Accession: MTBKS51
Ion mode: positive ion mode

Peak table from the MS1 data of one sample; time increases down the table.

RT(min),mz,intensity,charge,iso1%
16.60,704.551,6.7e1,-,-
16.60,741.598,6.4e1,-,-
16.60,743.597,5.7e1,-,-
16.60,409.339,5.6e1,-,-
16.60,470.445,4.2e1,-,-
16.61,659.528,1.5e2,-,-
16.61,604.560,1.2e2,-,-
16.61,641.519,9.8e1,-,-
16.61,511.483,8.5e1,-,-
16.61,394.330,6.7e1,-,-
16.61,313.231,6.2e1,-,-
16.61,395.331,4.9e1,-,-
16.61,291.250,4.5e1,-,-
16.62,498.397,1.4e2,-,-
16.62,621.536,1.4e2,-,-
16.62,532.458,1.0e2,-,-
16.62,462.381,9.1e1,-,-
16.62,464.399,8.9e1,-,-
16.62,711.591,8.0e1,-,-
16.62,419.322,6.1e1,-,-
16.62,385.279,5.1e1,-,-
16.62,725.592,7.6e1,-,-
16.62,729.585,5.6e1,-,-
16.62,369.309,4.8e1,-,-
16.63,521.452,1.5e2,-,-
16.63,534.470,1.3e2,-,-
16.63,676.634,8.4e1,-,-
16.63,405.304,6.4e1,-,-
16.63,512.505,6.2e1,-,-
16.63,754.627,5.3e1,-,-
16.63,291.244,5.1e1,-,-
16.63,413.369,5.0e1,-,-
16.63,382.324,4.7e1,-,-
16.64,601.497,1.5e2,-,-
16.64,603.504,1.5e2,-,-
16.64,508.455,1.3e2,-,-
16.64,685.552,9.3e1,-,-
16.64,767.613,4.2e1,-,-
16.65,615.488,1.5e2,-,-
16.65,631.519,1.3e2,-,-
